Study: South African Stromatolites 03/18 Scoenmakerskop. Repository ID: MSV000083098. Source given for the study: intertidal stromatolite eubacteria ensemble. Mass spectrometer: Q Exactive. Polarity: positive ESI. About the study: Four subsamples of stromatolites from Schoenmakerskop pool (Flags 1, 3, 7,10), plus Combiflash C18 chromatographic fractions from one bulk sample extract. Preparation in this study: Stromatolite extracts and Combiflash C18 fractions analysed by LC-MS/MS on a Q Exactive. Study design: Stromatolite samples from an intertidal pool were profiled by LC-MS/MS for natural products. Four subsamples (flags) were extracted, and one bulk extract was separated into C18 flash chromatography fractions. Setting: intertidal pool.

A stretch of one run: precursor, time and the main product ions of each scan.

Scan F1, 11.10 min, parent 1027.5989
75.0446	7
91.9062	7
162.0555	12
164.0708	26
194.0815	100
281.1289	11
432.1549	4
464.1832	6
524.2027	11
550.1765	4
564.1969	4
667.2393	5
699.2683	15
717.2612	4

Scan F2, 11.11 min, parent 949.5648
91.9022	8
91.9074	8
249.8071	8
397.9662	8
504.1742	11
534.2257	14
535.2321	10
552.2380	16
566.2165	42
573.0640	8
579.2262	12
611.2575	10
639.2468	100
671.2679	26

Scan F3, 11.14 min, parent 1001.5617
91.9062	3
464.1607	4
482.1730	4
555.1998	3
571.2325	5
573.2118	3
583.1949	3
615.2230	21
647.2457	12
659.2114	100
691.2386	79
723.2643	21
969.5277	4
1001.5626	10

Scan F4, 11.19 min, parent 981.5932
91.9023	6
91.9070	4
237.1390	11
253.1339	6
265.1365	6
504.1760	6
535.2325	5
566.2186	5
609.2076	7
611.2512	41
638.2389	14
639.2460	100
671.2643	6
917.5414	8

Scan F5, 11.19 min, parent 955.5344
358.2675	6
485.1836	16
497.1796	7
513.1826	6
541.2105	41
557.1707	6
558.2123	32
559.2198	100
572.1822	6
617.2197	14
618.2310	28
645.1853	46
677.2113	17
910.4496	6

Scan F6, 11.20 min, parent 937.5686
253.1341	18
505.2251	5
521.2174	5
523.2352	7
525.2150	5
533.2172	4
539.2347	4
541.2471	6
549.2158	4
551.2294	6
595.2194	7
609.2333	10
627.2458	100
659.2715	12

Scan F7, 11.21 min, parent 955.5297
91.9055	5
485.1822	19
486.1929	8
497.1847	10
541.2112	56
542.2184	5
548.4824	6
558.2115	32
559.2194	100
617.2264	11
618.2299	19
645.1846	30
677.2113	14
724.3655	5

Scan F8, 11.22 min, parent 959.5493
91.9068	6
529.2192	11
534.2281	8
545.2136	8
573.2137	12
590.2130	7
605.2385	13
617.1996	6
622.2337	7
649.2285	100
663.2407	8
681.2574	16
927.5255	23
959.5488	15

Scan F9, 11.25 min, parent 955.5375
91.9050	3
307.9681	3
441.1953	5
485.1824	17
486.1925	7
497.1823	8
507.0074	3
541.2089	47
558.2124	32
559.2197	100
645.1857	6

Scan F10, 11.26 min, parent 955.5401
91.9045	6
115.9610	3
441.1923	4
469.1867	4
471.3017	3
485.1848	12
486.1909	8
497.1833	11
499.2006	3
532.5406	3
541.2091	52
558.2140	37
559.2195	100
719.7718	3

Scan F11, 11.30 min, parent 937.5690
253.1340	18
492.2155	4
505.2246	5
523.2379	8
525.2183	4
533.2207	5
541.2458	4
549.2145	6
551.2321	6
595.2189	7
599.2520	3
609.2351	12
627.2458	100
659.2719	10

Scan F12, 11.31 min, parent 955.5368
414.1678	4
451.3217	4
458.1989	6
485.1814	15
486.1881	8
497.1804	15
541.2078	43
558.2122	40
559.2201	100
873.6927	5

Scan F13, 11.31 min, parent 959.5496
91.9057	7
503.2072	6
529.2219	7
545.2151	10
573.2111	12
589.2087	6
590.2139	11
605.2362	10
617.2025	12
621.2377	6
649.2269	100
681.2502	13
927.5257	23
959.5480	10

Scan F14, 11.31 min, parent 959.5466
91.9030	6
482.1693	7
503.2056	7
529.2233	9
545.2145	12
555.1973	6
573.2120	9
590.2143	8
605.2330	11
617.2021	9
649.2280	100
681.2490	15
927.5250	30
959.5429	17

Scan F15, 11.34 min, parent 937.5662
253.1338	22
521.2152	6
523.2356	9
525.2149	7
533.2181	5
549.2137	6
551.2313	9
556.1904	5
595.2176	8
601.2290	8
602.2353	18
609.2361	11
627.2457	100
659.2728	12

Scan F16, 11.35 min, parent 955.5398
91.9052	7
203.9681	4
441.1938	6
443.2089	4
469.1875	5
485.1825	15
486.1877	8
497.1877	12
541.2090	44
558.2127	44
559.2192	100
645.2004	7
929.1168	5

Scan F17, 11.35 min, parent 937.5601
253.1335	21
523.2361	11
525.2133	12
526.2180	12
549.2106	7
551.2319	7
556.1922	8
595.2202	8
601.2303	20
602.2325	36
609.2351	14
627.2455	100
629.2249	10
659.2711	14

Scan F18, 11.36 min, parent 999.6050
458.1725	24
490.1991	19
522.1819	7
523.1967	11
536.2028	12
537.2109	8
538.2202	22
569.2392	15
570.2440	11
583.2202	14
598.2434	14
613.2686	9
625.2304	100
657.2570	56

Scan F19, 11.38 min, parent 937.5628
253.1341	23
492.2126	5
505.2246	5
523.2411	7
525.2138	8
549.2158	5
551.2317	8
595.2216	8
601.2298	10
602.2327	26
609.2344	13
627.2460	100
629.2197	5
659.2712	19

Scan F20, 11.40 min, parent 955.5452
196.1606	3
409.3453	4
441.1950	5
469.1908	6
485.1821	15
486.1913	8
497.1827	10
541.2100	48
558.2132	41
559.1354	7
559.2198	100
714.6048	4
852.3000	5

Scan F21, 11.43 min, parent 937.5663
95.0856	6
151.9072	6
253.1329	12
358.4238	7
533.2155	10
541.2429	9
549.2110	7
551.2260	9
595.2196	9
609.2354	7
627.2448	100
659.2659	18

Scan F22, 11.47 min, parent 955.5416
91.9033	7
124.1542	3
441.1982	6
458.2003	3
469.1884	4
485.1823	18
486.1927	8
497.1848	10
541.2095	46
558.2114	39
559.2202	100

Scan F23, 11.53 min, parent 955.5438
108.9788	3
230.8987	3
441.1931	4
469.1918	5
480.7680	3
485.1829	16
486.1916	9
497.1833	10
537.2902	3
541.2106	48
558.2125	35
559.2198	100
618.2286	6
949.6580	3

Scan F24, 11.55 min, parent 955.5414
295.1572	3
352.3737	3
414.1683	3
441.1922	6
458.1944	4
485.1842	18
486.1894	10
497.1842	8
541.2093	59
542.0135	4
558.2126	42
559.2192	100
627.2041	3
953.4399	3

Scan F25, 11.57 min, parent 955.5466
191.8125	2
250.3027	2
441.1914	5
485.1220	2
485.1817	15
486.1913	7
497.1829	10
521.1434	2
541.2087	45
558.2109	37
559.2197	100
616.6690	3
622.6408	2
775.5298	3

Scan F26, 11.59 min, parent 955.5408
121.0992	2
147.0306	2
162.9777	3
369.6882	3
441.1925	4
469.1864	4
485.1848	13
486.1871	6
497.1778	12
499.1967	4
541.2092	52
558.2122	37
559.2198	100

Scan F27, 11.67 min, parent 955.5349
95.8619	3
121.0302	4
188.8549	4
258.0326	4
304.0185	3
485.1830	13
486.1912	8
497.1803	7
541.2085	56
558.2134	36
559.2201	100

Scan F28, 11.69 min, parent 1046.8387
81.0702	2
87.0263	2
89.0057	19
115.0215	23
143.0164	100
161.0269	7
329.2153	43
515.4149	15
778.8793	2

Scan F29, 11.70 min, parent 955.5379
91.9026	5
109.8432	4
146.9172	3
307.8176	4
441.1946	7
485.1827	14
486.1895	7
497.1778	8
541.2095	48
558.2123	39
559.2198	100
559.3059	7
683.5878	4
800.8782	4

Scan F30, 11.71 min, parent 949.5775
237.1389	5
265.1341	6
452.0229	6
535.2671	14
553.2791	8
579.2376	7
597.2724	17
611.2574	41
638.2424	13
639.2460	100
671.3010	10
728.9559	6
917.5590	20
949.5900	12
